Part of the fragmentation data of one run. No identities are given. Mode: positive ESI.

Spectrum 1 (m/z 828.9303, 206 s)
Peak m/z & rel_int \\
341.172 & 100 \\
244.114 & 26 \\
673.339 & 22 \\
434.198 & 20 \\
342.175 & 18 \\
226.102 & 17 \\
526.267 & 12 \\
644.341 & 10 \\
645.344 & 10 \\
674.343 & 9 \\

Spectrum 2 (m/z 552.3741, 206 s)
Peak m/z & rel_int \\
229.138 & 100 \\
211.126 & 47 \\
183.128 & 42 \\
70.029 & 16 \\
230.141 & 14 \\
341.172 & 11 \\
244.113 & 10 \\
226.101 & 10 \\
324.217 & 10 \\
86.064 & 10 \\

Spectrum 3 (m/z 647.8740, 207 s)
Peak m/z & rel_int \\
360.183 & 100 \\
263.125 & 57 \\
361.186 & 26 \\
541.295 & 14 \\
264.127 & 10 \\
211.125 & 9 \\
523.284 & 8 \\
183.128 & 8 \\
70.030 & 7 \\
440.246 & 6 \\

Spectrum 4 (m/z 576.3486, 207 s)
Peak m/z & rel_int \\
404.720 & 100 \\
231.153 & 52 \\
405.220 & 49 \\
86.064 & 46 \\
229.138 & 44 \\
390.720 & 39 \\
263.124 & 34 \\
360.184 & 33 \\
183.128 & 32 \\
211.125 & 30 \\

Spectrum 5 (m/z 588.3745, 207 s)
Peak m/z & rel_int \\
263.124 & 100 \\
211.126 & 66 \\
183.128 & 57 \\
245.112 & 39 \\
217.115 & 25 \\
86.064 & 17 \\
324.217 & 16 \\
264.127 & 16 \\
358.204 & 16 \\
120.053 & 15 \\

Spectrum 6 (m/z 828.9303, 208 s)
Peak m/z & rel_int \\
341.172 & 100 \\
244.114 & 29 \\
673.339 & 22 \\
342.175 & 21 \\
434.198 & 20 \\
226.101 & 19 \\
526.267 & 12 \\
644.340 & 11 \\
645.343 & 10 \\
674.341 & 10 \\

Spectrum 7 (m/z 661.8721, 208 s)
Peak m/z & rel_int \\
245.097 & 100 \\
583.323 & 18 \\
496.310 & 17 \\
397.237 & 17 \\
246.100 & 14 \\
298.164 & 11 \\
342.172 & 11 \\
455.260 & 8 \\
360.183 & 8 \\
584.325 & 8 \\

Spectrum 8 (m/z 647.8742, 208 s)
Peak m/z & rel_int \\
360.182 & 100 \\
263.124 & 62 \\
361.186 & 26 \\
541.296 & 13 \\
211.125 & 11 \\
264.127 & 10 \\
183.128 & 9 \\
229.138 & 8 \\
523.286 & 8 \\
70.030 & 6 \\

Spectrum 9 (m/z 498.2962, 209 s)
Peak m/z & rel_int \\
342.173 & 100 \\
171.128 & 98 \\
199.125 & 88 \\
116.042 & 85 \\
120.053 & 77 \\
455.259 & 64 \\
245.112 & 52 \\
197.109 & 43 \\
195.093 & 42 \\
86.064 & 41 \\

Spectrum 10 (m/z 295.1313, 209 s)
Peak m/z & rel_int \\
120.053 & 100 \\
222.109 & 18 \\
130.038 & 15 \\
113.006 & 11 \\
121.056 & 8 \\
103.024 & 8 \\
131.046 & 7 \\
91.023 & 5 \\
205.081 & 3 \\
85.006 & 2 \\

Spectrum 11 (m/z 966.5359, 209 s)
Peak m/z & rel_int \\
360.183 & 100 \\
361.186 & 22 \\
508.273 & 20 \\
409.202 & 15 \\
263.125 & 14 \\
607.345 & 9 \\
509.277 & 5 \\
381.205 & 5 \\
480.278 & 4 \\
459.255 & 4 \\

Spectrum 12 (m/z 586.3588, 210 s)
Peak m/z & rel_int \\
263.124 & 100 \\
211.125 & 49 \\
183.128 & 36 \\
264.128 & 19 \\
70.030 & 11 \\
324.216 & 10 \\
586.358 & 8 \\
212.129 & 8 \\
86.064 & 7 \\
376.215 & 5 \\

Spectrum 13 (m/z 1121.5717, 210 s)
Peak m/z & rel_int \\
478.262 & 100 \\
417.171 & 72 \\
379.190 & 46 \\
531.217 & 44 \\
351.193 & 43 \\
591.349 & 33 \\
450.266 & 30 \\
479.265 & 25 \\
705.394 & 24 \\
360.183 & 20 \\

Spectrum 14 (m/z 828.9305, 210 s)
Peak m/z & rel_int \\
341.172 & 100 \\
244.113 & 28 \\
673.339 & 22 \\
434.197 & 19 \\
226.102 & 19 \\
342.173 & 19 \\
360.183 & 13 \\
644.341 & 11 \\
526.268 & 11 \\
645.343 & 10 \\

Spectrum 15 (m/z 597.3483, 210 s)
Peak m/z & rel_int \\
496.309 & 100 \\
397.237 & 77 \\
116.042 & 68 \\
298.164 & 54 \\
227.085 & 53 \\
342.171 & 51 \\
226.101 & 49 \\
455.260 & 39 \\
497.313 & 36 \\
297.175 & 31 \\

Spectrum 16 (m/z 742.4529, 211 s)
Peak m/z & rel_int \\
211.126 & 100 \\
441.302 & 90 \\
183.128 & 76 \\
155.058 & 47 \\
324.218 & 44 \\
742.452 & 41 \\
231.154 & 34 \\
625.371 & 33 \\
512.284 & 31 \\
399.196 & 30 \\

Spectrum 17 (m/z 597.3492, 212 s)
Peak m/z & rel_int \\
496.310 & 100 \\
397.238 & 76 \\
116.042 & 68 \\
342.172 & 59 \\
298.165 & 56 \\
227.086 & 52 \\
226.101 & 48 \\
455.259 & 41 \\
583.322 & 36 \\
497.314 & 35 \\

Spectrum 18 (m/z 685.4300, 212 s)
Peak m/z & rel_int \\
211.126 & 100 \\
183.128 & 92 \\
185.144 & 89 \\
231.154 & 85 \\
86.064 & 54 \\
441.302 & 54 \\
510.800 & 53 \\
213.142 & 40 \\
245.113 & 40 \\
511.301 & 38 \\

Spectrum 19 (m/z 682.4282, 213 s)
Peak m/z & rel_int \\
231.154 & 100 \\
185.144 & 89 \\
229.138 & 80 \\
510.800 & 76 \\
211.126 & 66 \\
86.064 & 59 \\
441.302 & 56 \\
511.301 & 52 \\
183.128 & 51 \\
567.343 & 48 \\

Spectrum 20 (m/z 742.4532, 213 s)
Peak m/z & rel_int \\
211.126 & 100 \\
441.302 & 85 \\
183.129 & 80 \\
155.058 & 48 \\
324.218 & 44 \\
742.453 & 34 \\
231.154 & 33 \\
625.371 & 30 \\
399.195 & 29 \\
512.284 & 28 \\

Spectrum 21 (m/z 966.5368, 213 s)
Peak m/z & rel_int \\
360.183 & 100 \\
361.186 & 21 \\
508.273 & 20 \\
263.125 & 16 \\
409.202 & 16 \\
607.344 & 8 \\
381.206 & 6 \\
509.277 & 6 \\
480.279 & 5 \\
410.205 & 4 \\

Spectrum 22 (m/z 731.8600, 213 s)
Peak m/z & rel_int \\
263.124 & 100 \\
226.138 & 24 \\
264.128 & 18 \\
217.116 & 17 \\
714.384 & 13 \\
70.030 & 10 \\
166.063 & 10 \\
340.123 & 10 \\
715.386 & 7 \\
209.074 & 6 \\

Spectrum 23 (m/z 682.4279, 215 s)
Peak m/z & rel_int \\
231.153 & 100 \\
185.144 & 92 \\
510.800 & 75 \\
211.126 & 65 \\
229.138 & 60 \\
86.064 & 60 \\
511.302 & 54 \\
441.302 & 53 \\
183.128 & 50 \\
213.141 & 44 \\

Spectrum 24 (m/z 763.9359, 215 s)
Peak m/z & rel_int \\
360.183 & 100 \\
707.393 & 36 \\
707.895 & 31 \\
263.125 & 30 \\
361.186 & 26 \\
211.126 & 17 \\
183.129 & 17 \\
763.934 & 17 \\
708.396 & 16 \\
70.030 & 5 \\

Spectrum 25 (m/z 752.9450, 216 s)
Peak m/z & rel_int \\
360.183 & 100 \\
263.125 & 33 \\
361.186 & 25 \\
264.128 & 6 \\
751.438 & 5 \\
638.352 & 4 \\
362.188 & 4 \\
459.256 & 3 \\
195.093 & 3 \\
211.126 & 2 \\

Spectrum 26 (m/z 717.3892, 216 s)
Peak m/z & rel_int \\
245.098 & 100 \\
409.202 & 54 \\
583.322 & 50 \\
508.273 & 47 \\
381.206 & 27 \\
584.326 & 21 \\
169.111 & 20 \\
455.260 & 19 \\
310.128 & 19 \\
509.277 & 15 \\

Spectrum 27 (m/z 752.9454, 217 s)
Peak m/z & rel_int \\
360.183 & 100 \\
263.125 & 35 \\
361.186 & 25 \\
264.128 & 6 \\
751.439 & 6 \\
638.352 & 4 \\
362.189 & 4 \\
459.255 & 3 \\
195.093 & 3 \\
211.126 & 3 \\

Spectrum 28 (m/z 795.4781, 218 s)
Peak m/z & rel_int \\
795.477 & 100 \\
231.153 & 84 \\
441.302 & 59 \\
280.152 & 57 \\
211.126 & 47 \\
86.064 & 43 \\
393.242 & 41 \\
326.161 & 40 \\
439.249 & 37 \\
183.128 & 37 \\

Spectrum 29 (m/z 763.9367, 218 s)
Peak m/z & rel_int \\
360.183 & 100 \\
707.392 & 34 \\
707.894 & 32 \\
263.125 & 30 \\
361.186 & 25 \\
183.128 & 19 \\
763.936 & 18 \\
211.125 & 18 \\
708.395 & 18 \\
70.030 & 7 \\

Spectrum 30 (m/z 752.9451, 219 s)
Peak m/z & rel_int \\
360.183 & 100 \\
263.125 & 37 \\
361.186 & 24 \\
264.128 & 7 \\
751.438 & 5 \\
638.352 & 5 \\
362.189 & 4 \\
459.254 & 3 \\
211.125 & 3 \\
195.093 & 3 \\

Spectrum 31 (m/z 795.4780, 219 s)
Peak m/z & rel_int \\
795.475 & 100 \\
231.153 & 94 \\
441.303 & 65 \\
280.152 & 64 \\
86.064 & 61 \\
189.066 & 54 \\
183.128 & 54 \\
211.126 & 49 \\
326.160 & 48 \\
393.241 & 46 \\

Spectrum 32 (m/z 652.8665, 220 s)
Peak m/z & rel_int \\
409.202 & 100 \\
508.273 & 72 \\
583.323 & 71 \\
381.206 & 57 \\
169.111 & 54 \\
455.261 & 50 \\
342.172 & 47 \\
310.128 & 43 \\
116.042 & 36 \\
410.205 & 27 \\

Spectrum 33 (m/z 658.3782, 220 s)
Peak m/z & rel_int \\
245.098 & 100 \\
583.322 & 36 \\
342.172 & 23 \\
455.260 & 22 \\
584.326 & 16 \\
246.101 & 14 \\
120.053 & 13 \\
70.030 & 12 \\
427.266 & 11 \\
472.287 & 11 \\

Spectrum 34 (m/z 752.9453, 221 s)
Peak m/z & rel_int \\
360.183 & 100 \\
263.125 & 39 \\
361.186 & 25 \\
264.128 & 7 \\
751.439 & 5 \\
362.189 & 4 \\
638.352 & 4 \\
70.030 & 4 \\
211.126 & 4 \\
183.129 & 3 \\

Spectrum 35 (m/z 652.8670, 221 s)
Peak m/z & rel_int \\
409.203 & 100 \\
169.111 & 77 \\
508.273 & 73 \\
583.324 & 72 \\
116.042 & 69 \\
455.261 & 64 \\
342.172 & 64 \\
245.100 & 63 \\
381.206 & 54 \\
310.128 & 44 \\

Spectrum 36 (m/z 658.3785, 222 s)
Peak m/z & rel_int \\
245.098 & 100 \\
583.322 & 35 \\
455.260 & 24 \\
342.172 & 23 \\
120.053 & 20 \\
70.029 & 18 \\
584.321 & 16 \\
360.182 & 14 \\
246.101 & 14 \\
229.138 & 13 \\

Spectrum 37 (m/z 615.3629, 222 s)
Peak m/z & rel_int \\
116.042 & 100 \\
342.172 & 95 \\
120.053 & 74 \\
455.260 & 72 \\
583.323 & 71 \\
70.030 & 57 \\
227.086 & 49 \\
245.113 & 46 \\
211.125 & 44 \\
183.128 & 41 \\

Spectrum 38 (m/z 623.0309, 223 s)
Peak m/z & rel_int \\
540.004 & 100 \\
623.032 & 89 \\
477.985 & 35 \\
558.016 & 33 \\
393.963 & 22 \\
475.989 & 21 \\
455.983 & 20 \\
413.971 & 14 \\
415.966 & 13 \\
331.944 & 11 \\

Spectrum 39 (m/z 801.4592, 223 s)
Peak m/z & rel_int \\
449.234 & 100 \\
450.237 & 25 \\
437.199 & 22 \\
169.111 & 18 \\
342.229 & 17 \\
318.134 & 14 \\
409.202 & 14 \\
338.125 & 12 \\
279.157 & 12 \\
183.128 & 9 \\

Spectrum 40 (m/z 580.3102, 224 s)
Peak m/z & rel_int \\
169.111 & 100 \\
86.064 & 67 \\
231.153 & 40 \\
70.030 & 38 \\
118.058 & 36 \\
500.283 & 30 \\
424.205 & 29 \\
167.059 & 22 \\
213.069 & 21 \\
197.109 & 21 \\

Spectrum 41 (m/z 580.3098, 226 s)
Peak m/z & rel_int \\
169.111 & 100 \\
86.064 & 69 \\
231.153 & 47 \\
70.030 & 38 \\
424.207 & 27 \\
118.058 & 26 \\
500.285 & 22 \\
167.059 & 21 \\
195.057 & 21 \\
197.109 & 20 \\

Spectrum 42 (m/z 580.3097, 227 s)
Peak m/z & rel_int \\
169.111 & 100 \\
86.064 & 73 \\
70.030 & 47 \\
424.208 & 39 \\
231.153 & 37 \\
118.058 & 33 \\
197.109 & 31 \\
213.069 & 27 \\
263.124 & 27 \\
195.056 & 25 \\

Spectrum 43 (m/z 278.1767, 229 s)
Peak m/z & rel_int \\
191.065 & 100 \\
233.116 & 73 \\
218.091 & 67 \\
117.042 & 65 \\
105.040 & 55 \\
205.082 & 53 \\
91.022 & 49 \\
179.064 & 37 \\
155.062 & 36 \\
204.073 & 34 \\

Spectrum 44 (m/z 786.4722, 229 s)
Peak m/z & rel_int \\
231.154 & 100 \\
86.064 & 60 \\
211.126 & 59 \\
441.303 & 58 \\
183.128 & 53 \\
393.242 & 37 \\
478.263 & 35 \\
421.240 & 31 \\
566.315 & 29 \\
552.321 & 27 \\

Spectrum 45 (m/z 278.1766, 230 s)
Peak m/z & rel_int \\
191.065 & 100 \\
218.090 & 67 \\
233.115 & 65 \\
117.042 & 61 \\
105.040 & 53 \\
205.082 & 49 \\
91.022 & 43 \\
179.063 & 36 \\
204.073 & 36 \\
155.061 & 32 \\

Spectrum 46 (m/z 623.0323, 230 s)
Peak m/z & rel_int \\
540.004 & 100 \\
623.032 & 86 \\
477.985 & 36 \\
558.015 & 30 \\
475.989 & 22 \\
455.982 & 20 \\
393.964 & 19 \\
413.970 & 14 \\
415.966 & 13 \\
331.942 & 11 \\

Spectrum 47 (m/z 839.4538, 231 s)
Peak m/z & rel_int \\
508.273 & 100 \\
409.201 & 84 \\
583.321 & 49 \\
607.342 & 40 \\
381.206 & 32 \\
509.275 & 29 \\
489.235 & 29 \\
227.085 & 27 \\
169.111 & 26 \\
480.278 & 25 \\

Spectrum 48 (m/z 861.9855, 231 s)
Peak m/z & rel_int \\
861.986 & 100 \\
858.930 & 36 \\
858.428 & 22 \\
859.430 & 18 \\
409.204 & 12 \\
169.111 & 12 \\
859.930 & 10 \\
437.199 & 10 \\
189.066 & 9 \\
231.153 & 8 \\

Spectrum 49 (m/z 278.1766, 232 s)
Peak m/z & rel_int \\
191.065 & 100 \\
218.091 & 69 \\
233.116 & 68 \\
117.041 & 62 \\
105.040 & 59 \\
205.081 & 54 \\
91.022 & 51 \\
179.064 & 50 \\
155.061 & 46 \\
204.074 & 35 \\

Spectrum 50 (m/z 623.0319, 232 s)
Peak m/z & rel_int \\
540.004 & 100 \\
623.031 & 88 \\
477.985 & 37 \\
558.014 & 32 \\
393.963 & 23 \\
475.989 & 22 \\
455.982 & 20 \\
413.971 & 15 \\
415.966 & 14 \\
331.944 & 12 \\

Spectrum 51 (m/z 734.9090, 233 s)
Peak m/z & rel_int \\
189.066 & 100 \\
86.064 & 13 \\
120.054 & 11 \\
644.007 & 11 \\
190.069 & 10 \\
622.030 & 10 \\
231.152 & 8 \\
680.398 & 8 \\
263.125 & 7 \\
188.081 & 7 \\

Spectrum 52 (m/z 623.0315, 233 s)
Peak m/z & rel_int \\
540.004 & 100 \\
623.031 & 88 \\
477.985 & 41 \\
558.015 & 37 \\
475.989 & 24 \\
393.963 & 24 \\
455.983 & 22 \\
413.969 & 16 \\
415.966 & 15 \\
331.943 & 14 \\

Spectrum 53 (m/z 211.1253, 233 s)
Peak m/z & rel_int \\
154.050 & 100 \\
98.029 & 75 \\
138.102 & 69 \\
70.030 & 66 \\
211.126 & 52 \\
114.063 & 34 \\
86.063 & 21 \\
183.128 & 18 \\
155.130 & 16 \\
153.043 & 14 \\

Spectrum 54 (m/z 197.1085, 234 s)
Peak m/z & rel_int \\
154.050 & 100 \\
124.085 & 40 \\
98.029 & 35 \\
70.030 & 28 \\
169.110 & 27 \\
197.108 & 27 \\
98.945 & 17 \\
100.044 & 14 \\
72.046 & 14 \\
153.041 & 11 \\

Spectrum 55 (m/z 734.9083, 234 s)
Peak m/z & rel_int \\
189.067 & 100 \\
86.064 & 24 \\
644.012 & 19 \\
622.026 & 19 \\
231.153 & 17 \\
190.069 & 16 \\
377.009 & 12 \\
120.053 & 11 \\
211.125 & 11 \\
70.030 & 11 \\

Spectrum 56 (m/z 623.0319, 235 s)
Peak m/z & rel_int \\
540.004 & 100 \\
623.031 & 82 \\
477.986 & 39 \\
558.015 & 34 \\
393.963 & 25 \\
475.990 & 23 \\
455.982 & 19 \\
413.970 & 16 \\
415.966 & 15 \\
331.944 & 14 \\

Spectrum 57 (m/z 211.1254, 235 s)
Peak m/z & rel_int \\
154.050 & 100 \\
211.126 & 95 \\
138.101 & 88 \\
98.029 & 70 \\
70.029 & 61 \\
183.128 & 51 \\
114.062 & 41 \\
86.064 & 21 \\
111.998 & 21 \\
155.130 & 17 \\

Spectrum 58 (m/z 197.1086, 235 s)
Peak m/z & rel_int \\
154.049 & 100 \\
70.030 & 56 \\
124.085 & 54 \\
98.029 & 46 \\
197.109 & 31 \\
169.111 & 25 \\
141.113 & 19 \\
153.042 & 13 \\
72.046 & 10 \\
98.943 & 9 \\

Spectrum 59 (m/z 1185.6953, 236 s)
Peak m/z & rel_int \\
1185.696 & 100 \\
601.334 & 70 \\
789.419 & 56 \\
997.614 & 54 \\
998.617 & 36 \\
602.338 & 22 \\
790.420 & 22 \\
884.523 & 22 \\
573.337 & 20 \\
488.248 & 19 \\

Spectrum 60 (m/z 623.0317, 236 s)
Peak m/z & rel_int \\
540.004 & 100 \\
623.031 & 83 \\
477.985 & 37 \\
558.014 & 33 \\
475.990 & 23 \\
393.964 & 22 \\
455.982 & 19 \\
413.970 & 14 \\
415.966 & 13 \\
331.944 & 13 \\

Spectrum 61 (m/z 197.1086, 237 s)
Peak m/z & rel_int \\
154.049 & 100 \\
70.030 & 57 \\
98.029 & 46 \\
169.112 & 42 \\
124.085 & 42 \\
197.109 & 34 \\
153.040 & 22 \\
72.045 & 13 \\
100.045 & 13 \\
141.114 & 10 \\

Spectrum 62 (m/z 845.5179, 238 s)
Peak m/z & rel_int \\
449.234 & 100 \\
845.516 & 33 \\
284.183 & 28 \\
318.134 & 24 \\
450.238 & 24 \\
279.157 & 19 \\
171.055 & 18 \\
369.277 & 12 \\
227.158 & 11 \\
199.161 & 10 \\

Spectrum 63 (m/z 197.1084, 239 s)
Peak m/z & rel_int \\
154.050 & 100 \\
98.029 & 71 \\
124.084 & 62 \\
70.030 & 49 \\
197.106 & 46 \\
169.112 & 40 \\
141.114 & 20 \\
153.042 & 20 \\
126.051 & 11 \\
155.052 & 10 \\

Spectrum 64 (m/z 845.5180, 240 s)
Peak m/z & rel_int \\
449.234 & 100 \\
845.517 & 29 \\
284.184 & 26 \\
318.134 & 24 \\
450.236 & 24 \\
279.157 & 20 \\
171.054 & 19 \\
369.278 & 14 \\
227.159 & 10 \\
120.053 & 9 \\

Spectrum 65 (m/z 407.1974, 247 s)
Peak m/z & rel_int \\
407.196 & 100 \\
351.133 & 16 \\
263.066 & 6 \\
352.132 & 5 \\
110.042 & 4 \\
197.109 & 4 \\
120.053 & 4 \\
211.125 & 3 \\
244.025 & 3 \\
181.074 & 3 \\

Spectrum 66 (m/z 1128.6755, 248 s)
Peak m/z & rel_int \\
1128.676 & 100 \\
732.393 & 73 \\
601.334 & 28 \\
997.615 & 26 \\
733.398 & 24 \\
884.525 & 19 \\
998.610 & 16 \\
573.339 & 16 \\
827.512 & 15 \\
602.340 & 15 \\

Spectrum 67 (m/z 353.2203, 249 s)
Peak m/z & rel_int \\
159.092 & 100 \\
185.113 & 95 \\
353.219 & 74 \\
124.048 & 69 \\
129.043 & 47 \\
351.202 & 40 \\
157.080 & 39 \\
110.042 & 35 \\
183.055 & 35 \\
223.031 & 33 \\

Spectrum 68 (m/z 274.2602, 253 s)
Peak m/z & rel_int \\
274.260 & 100 \\
256.248 & 20 \\
88.043 & 12 \\
106.057 & 10 \\
102.061 & 5 \\
203.067 & 3 \\
230.230 & 3 \\
257.250 & 3 \\
130.973 & 3 \\
212.219 & 2 \\

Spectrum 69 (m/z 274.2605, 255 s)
Peak m/z & rel_int \\
274.260 & 100 \\
106.057 & 20 \\
256.249 & 18 \\
230.233 & 9 \\
191.066 & 6 \\
212.223 & 6 \\
168.030 & 5 \\
257.247 & 4 \\
102.063 & 4 \\
117.040 & 4 \\

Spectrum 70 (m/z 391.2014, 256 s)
Peak m/z & rel_int \\
391.201 & 100 \\
389.214 & 12 \\
239.995 & 5 \\
258.009 & 3 \\
110.042 & 3 \\
167.095 & 2 \\
130.973 & 2 \\
166.999 & 2 \\

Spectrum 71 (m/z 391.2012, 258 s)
Peak m/z & rel_int \\
391.201 & 100 \\
389.212 & 27 \\
197.111 & 8 \\
130.977 & 6 \\
143.060 & 5 \\
109.072 & 4 \\
110.041 & 4 \\
110.067 & 4 \\

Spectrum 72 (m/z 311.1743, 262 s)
Peak m/z & rel_int \\
209.098 & 100 \\
153.031 & 31 \\
191.088 & 24 \\
295.048 & 20 \\
111.015 & 15 \\
181.101 & 14 \\
181.026 & 12 \\
237.095 & 12 \\
81.036 & 10 \\
121.073 & 10 \\

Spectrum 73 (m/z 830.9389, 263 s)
Peak m/z & rel_int \\
417.136 & 100 \\
231.062 & 85 \\
333.181 & 68 \\
530.227 & 63 \\
302.104 & 47 \\
129.076 & 29 \\
418.137 & 26 \\
643.314 & 22 \\
188.051 & 21 \\
717.393 & 21 \\

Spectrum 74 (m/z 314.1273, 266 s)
Peak m/z & rel_int \\
268.082 & 100 \\
212.088 & 15 \\
269.086 & 14 \\
184.091 & 8 \\
286.094 & 5 \\
213.093 & 3 \\
270.087 & 2 \\

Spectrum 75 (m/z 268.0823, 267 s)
Peak m/z & rel_int \\
268.083 & 100 \\
184.091 & 71 \\
212.089 & 49 \\
130.975 & 29 \\
148.987 & 17 \\
167.000 & 11 \\
185.097 & 9 \\
213.091 & 8 \\
112.964 & 7 \\
119.057 & 6 \\

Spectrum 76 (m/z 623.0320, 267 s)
Peak m/z & rel_int \\
540.004 & 100 \\
623.031 & 84 \\
477.984 & 37 \\
558.015 & 31 \\
393.963 & 24 \\
475.989 & 22 \\
455.982 & 19 \\
413.970 & 15 \\
415.966 & 14 \\
331.944 & 12 \\

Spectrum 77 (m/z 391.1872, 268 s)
Peak m/z & rel_int \\
391.188 & 100 \\
374.182 & 79 \\
359.158 & 44 \\
375.190 & 32 \\
211.060 & 30 \\
335.122 & 26 \\
389.213 & 19 \\
360.155 & 14 \\
319.124 & 9 \\
154.997 & 9 \\

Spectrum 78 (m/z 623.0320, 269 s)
Peak m/z & rel_int \\
540.004 & 100 \\
623.032 & 81 \\
477.986 & 40 \\
558.015 & 33 \\
393.963 & 25 \\
455.983 & 22 \\
475.989 & 21 \\
413.970 & 17 \\
415.966 & 15 \\
331.943 & 14 \\

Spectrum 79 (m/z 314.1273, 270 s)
Peak m/z & rel_int \\
268.082 & 100 \\
212.089 & 14 \\
269.085 & 14 \\
286.094 & 7 \\
184.092 & 7 \\
205.018 & 4 \\
213.092 & 3 \\
223.033 & 3 \\
270.088 & 3 \\
187.004 & 2 \\

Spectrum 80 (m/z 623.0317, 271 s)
Peak m/z & rel_int \\
540.004 & 100 \\
623.032 & 79 \\
477.985 & 39 \\
558.015 & 34 \\
393.963 & 26 \\
475.989 & 24 \\
455.982 & 21 \\
413.971 & 16 \\
415.966 & 13 \\
331.943 & 13 \\

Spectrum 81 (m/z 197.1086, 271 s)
Peak m/z & rel_int \\
154.050 & 100 \\
98.029 & 61 \\
70.030 & 54 \\
124.085 & 49 \\
197.109 & 43 \\
169.109 & 22 \\
72.046 & 20 \\
141.113 & 16 \\
98.944 & 15 \\
100.045 & 15 \\

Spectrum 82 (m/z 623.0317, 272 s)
Peak m/z & rel_int \\
540.003 & 100 \\
623.031 & 80 \\
477.986 & 42 \\
558.015 & 35 \\
475.989 & 27 \\
393.963 & 25 \\
455.983 & 21 \\
413.970 & 16 \\
415.965 & 14 \\
331.943 & 14 \\

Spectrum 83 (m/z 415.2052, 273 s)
Peak m/z & rel_int \\
119.057 & 100 \\
120.060 & 15 \\
135.054 & 15 \\
107.056 & 7 \\
91.022 & 4 \\
133.038 & 4 \\
117.042 & 2 \\

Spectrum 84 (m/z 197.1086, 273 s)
Peak m/z & rel_int \\
154.050 & 100 \\
124.084 & 54 \\
70.030 & 39 \\
98.028 & 38 \\
197.108 & 33 \\
169.111 & 24 \\
72.046 & 15 \\
153.041 & 15 \\
98.944 & 14 \\
121.001 & 10 \\

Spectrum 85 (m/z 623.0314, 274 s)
Peak m/z & rel_int \\
540.004 & 100 \\
623.032 & 80 \\
477.985 & 39 \\
558.015 & 33 \\
393.963 & 25 \\
475.989 & 22 \\
455.982 & 19 \\
413.971 & 15 \\
415.966 & 14 \\
331.943 & 13 \\

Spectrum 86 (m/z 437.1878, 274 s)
Peak m/z & rel_int \\
437.187 & 100 \\
397.174 & 10 \\
303.109 & 4 \\
398.177 & 3 \\
415.184 & 2 \\
435.265 & 2 \\
110.042 & 2 \\
211.126 & 2 \\
225.130 & 1 \\
148.986 & 1 \\

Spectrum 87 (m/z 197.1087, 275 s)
Peak m/z & rel_int \\
154.050 & 100 \\
98.029 & 65 \\
70.029 & 47 \\
197.108 & 37 \\
124.085 & 35 \\
95.018 & 25 \\
121.000 & 24 \\
169.110 & 20 \\
72.046 & 15 \\
153.041 & 14 \\

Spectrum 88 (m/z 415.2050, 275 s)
Peak m/z & rel_int \\
119.057 & 100 \\
135.054 & 17 \\
107.056 & 12 \\
120.061 & 10 \\
91.022 & 5 \\
133.039 & 2 \\
148.989 & 2 \\
117.041 & 2 \\

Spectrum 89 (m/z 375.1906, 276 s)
Peak m/z & rel_int \\
358.187 & 100 \\
375.190 & 96 \\
343.163 & 69 \\
359.190 & 27 \\
344.166 & 21 \\
211.060 & 20 \\
319.125 & 12 \\
179.031 & 10 \\
302.121 & 7 \\
360.187 & 7 \\

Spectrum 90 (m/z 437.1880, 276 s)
Peak m/z & rel_int \\
437.187 & 100 \\
397.173 & 69 \\
398.178 & 19 \\
415.184 & 12 \\
375.191 & 11 \\
358.191 & 4 \\
416.184 & 3 \\
399.178 & 3 \\
130.975 & 3 \\
343.164 & 3 \\

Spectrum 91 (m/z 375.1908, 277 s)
Peak m/z & rel_int \\
375.190 & 100 \\
358.187 & 97 \\
343.163 & 66 \\
359.191 & 24 \\
211.060 & 19 \\
344.167 & 17 \\
319.124 & 12 \\
179.031 & 8 \\
360.186 & 7 \\
302.123 & 6 \\

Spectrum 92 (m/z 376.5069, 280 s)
Peak m/z & rel_int \\
358.186 & 100 \\
148.988 & 78 \\
343.165 & 44 \\
130.975 & 41 \\
223.034 & 39 \\
167.001 & 30 \\
211.061 & 29 \\
318.227 & 27 \\
359.191 & 22 \\
120.052 & 17 \\

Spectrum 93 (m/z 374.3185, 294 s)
Peak m/z & rel_int \\
255.217 & 100 \\
256.219 & 22 \\
130.975 & 18 \\
148.988 & 12 \\
223.032 & 11 \\
166.998 & 9 \\
374.322 & 6 \\
318.226 & 5 \\
263.134 & 4 \\
358.183 & 4 \\

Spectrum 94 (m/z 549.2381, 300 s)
Peak m/z & rel_int \\
475.197 & 100 \\
476.203 & 45 \\
547.358 & 40 \\
437.182 & 24 \\
493.211 & 21 \\
419.171 & 20 \\
457.200 & 15 \\
547.215 & 14 \\
458.193 & 13 \\
414.228 & 13 \\

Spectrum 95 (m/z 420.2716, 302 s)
Peak m/z & rel_int \\
179.016 & 100 \\
312.242 & 23 \\
196.044 & 23 \\
119.983 & 19 \\
130.975 & 14 \\
122.000 & 11 \\
299.246 & 11 \\
106.986 & 11 \\
180.019 & 9 \\
148.988 & 9 \\

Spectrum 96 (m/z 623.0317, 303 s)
Peak m/z & rel_int \\
540.004 & 100 \\
623.031 & 78 \\
477.985 & 40 \\
558.015 & 33 \\
393.963 & 26 \\
475.989 & 25 \\
455.982 & 21 \\
413.970 & 16 \\
415.967 & 16 \\
331.943 & 14 \\

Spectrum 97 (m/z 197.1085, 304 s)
Peak m/z & rel_int \\
154.049 & 100 \\
98.029 & 72 \\
124.085 & 39 \\
70.030 & 38 \\
197.108 & 36 \\
169.111 & 23 \\
153.041 & 12 \\
141.111 & 12 \\
72.046 & 11 \\
100.045 & 10 \\

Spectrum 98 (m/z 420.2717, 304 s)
Peak m/z & rel_int \\
179.016 & 100 \\
312.241 & 29 \\
130.975 & 24 \\
148.988 & 24 \\
196.043 & 16 \\
119.985 & 14 \\
132.021 & 9 \\
299.249 & 9 \\
106.987 & 9 \\
166.998 & 8 \\

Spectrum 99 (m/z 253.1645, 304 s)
Peak m/z & rel_int \\
253.164 & 100 \\
126.004 & 16 \\
139.013 & 5 \\
130.975 & 4 \\
112.998 & 4 \\
225.166 & 3 \\
197.094 & 3 \\
169.060 & 3 \\
95.017 & 3 \\
148.989 & 3 \\

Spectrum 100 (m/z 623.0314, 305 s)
Peak m/z & rel_int \\
540.003 & 100 \\
623.031 & 74 \\
477.985 & 39 \\
558.015 & 32 \\
393.963 & 25 \\
475.989 & 21 \\
455.983 & 20 \\
413.970 & 16 \\
415.967 & 14 \\
331.943 & 14 \\

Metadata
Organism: Micrococcus sp.
Mass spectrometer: impact HD
Preparation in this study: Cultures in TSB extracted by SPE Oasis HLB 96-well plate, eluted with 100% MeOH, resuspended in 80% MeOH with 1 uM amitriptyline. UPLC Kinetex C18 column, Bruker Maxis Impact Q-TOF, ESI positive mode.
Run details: medium: TSB; setting: human skin isolate; extract: SPE HLB, 100% MeOH elution; material: culture extract of skin isolate
Title: Human Skin Microbiome Isolates
Keywords: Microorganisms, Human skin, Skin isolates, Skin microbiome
